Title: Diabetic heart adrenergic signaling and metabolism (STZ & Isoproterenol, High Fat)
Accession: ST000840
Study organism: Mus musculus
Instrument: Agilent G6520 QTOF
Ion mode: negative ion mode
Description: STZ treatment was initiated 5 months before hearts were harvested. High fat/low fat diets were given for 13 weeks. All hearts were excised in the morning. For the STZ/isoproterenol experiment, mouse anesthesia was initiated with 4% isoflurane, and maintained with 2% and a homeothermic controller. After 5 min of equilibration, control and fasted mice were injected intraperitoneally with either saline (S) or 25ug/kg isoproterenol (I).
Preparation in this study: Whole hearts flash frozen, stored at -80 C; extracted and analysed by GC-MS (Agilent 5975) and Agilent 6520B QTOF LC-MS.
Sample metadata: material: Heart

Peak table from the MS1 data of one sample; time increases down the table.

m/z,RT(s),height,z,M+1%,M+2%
253.017,1348,7.0e2,-,-,-
412.826,1349,7.6e2,-,-,-
518.854,1349,7.5e2,-,-,-
981.287,1349,6.9e2,-,-,-
188.942,1350,7.3e2,-,-,-
370.873,1351,1.4e3,-,-,-
289.911,1351,1.1e3,-,-,-
462.270,1351,7.5e2,-,-,-
1040.037,1352,9.7e2,-,-,-
176.982,1352,7.0e2,-,-,-
350.861,1353,1.3e3,1,30,-
423.277,1353,1.0e3,-,-,-
488.283,1353,7.8e2,-,-,-
197.957,1353,7.2e2,-,-,-
358.881,1353,6.9e2,-,-,-
311.908,1354,1.3e3,-,-,-
209.935,1355,1.2e3,-,-,-
380.908,1355,1.0e3,-,-,-
390.252,1355,7.2e2,-,-,-
268.902,1356,1.2e3,-,-,-
273.885,1356,8.8e2,-,-,-
442.869,1356,7.7e2,-,-,-
434.293,1356,7.2e2,-,-,-
366.890,1357,1.8e3,-,-,-
247.046,1357,1.3e3,-,-,-
352.859,1358,1.4e3,-,-,-
398.859,1358,9.7e2,-,-,-
959.974,1358,9.5e2,-,-,-
276.930,1358,9.1e2,-,-,-
462.275,1358,6.9e2,-,-,-
275.106,1359,1.0e3,-,-,-
195.912,1359,8.6e2,-,-,-
176.897,1362,8.9e2,-,-,-
828.986,1363,7.1e2,-,-,-
460.875,1365,1.5e3,-,-,-
434.301,1365,7.7e2,-,-,-
138.931,1366,1.4e3,-,-,-
236.913,1366,8.1e2,-,-,-
496.895,1366,7.4e2,-,-,-
330.920,1367,1.5e3,-,-,-
150.967,1367,9.2e2,-,-,-
235.918,1367,8.8e2,-,-,-
318.891,1367,8.1e2,-,-,-
228.946,1368,1.8e3,-,-,-
376.913,1368,1.1e3,-,-,-
556.862,1368,1.1e3,-,-,-
227.943,1368,1.0e3,-,-,-
394.921,1368,9.6e2,-,-,-
268.915,1368,8.3e2,-,-,-
236.918,1369,8.4e2,-,-,-
504.881,1369,6.9e2,-,-,-
426.907,1370,1.2e3,-,-,-
479.887,1370,1.2e3,-,-,-
384.898,1370,7.9e2,-,-,-
434.292,1371,8.2e2,-,-,-
361.037,1372,1.1e3,-,-,-
398.864,1373,1.1e3,-,-,-
480.887,1373,9.3e2,-,-,-
275.105,1373,7.7e2,-,-,-
146.028,1376,8.4e2,-,-,-
290.903,1377,9.1e2,-,-,-
503.277,1377,9.1e2,-,-,-
390.256,1377,8.1e2,-,-,-
176.979,1377,7.1e2,-,-,-
313.911,1379,1.1e3,-,-,-
350.860,1379,9.6e2,-,-,-
208.070,1379,9.3e2,-,-,-
177.042,1379,8.4e2,-,-,-
395.868,1380,1.0e3,-,-,-
276.934,1381,1.2e3,-,-,-
268.901,1382,1.0e3,-,-,-
442.875,1382,7.5e2,-,-,-
289.910,1383,1.1e3,-,-,-
290.906,1383,1.0e3,-,-,-
311.908,1384,1.5e3,-,-,-
314.911,1384,1.3e3,-,-,-
233.046,1385,1.3e3,-,-,-
235.923,1386,7.8e2,-,-,-
456.836,1386,6.9e2,-,-,-
283.265,1388,8.5e2,-,-,-
325.020,1389,7.1e2,-,-,-
365.892,1390,8.6e2,-,-,-
297.827,1390,7.1e2,-,-,-
442.867,1391,9.3e2,-,-,-
176.922,1391,8.6e2,-,-,-
254.959,1391,7.6e2,-,-,-
233.043,1392,1.4e3,-,-,-
314.908,1392,1.3e3,-,-,-
209.935,1392,1.1e3,-,-,-
423.272,1393,7.3e2,-,-,-
247.045,1394,1.1e3,-,-,-
270.903,1395,7.4e2,-,-,-
289.914,1396,9.4e2,-,-,-
247.048,1397,1.1e3,-,-,-
380.904,1398,9.3e2,-,-,-
463.270,1398,8.4e2,-,-,-
275.104,1398,7.5e2,-,-,-
233.047,1399,1.8e3,-,-,-
294.890,1399,1.3e3,-,-,-
268.902,1401,1.1e3,-,-,-
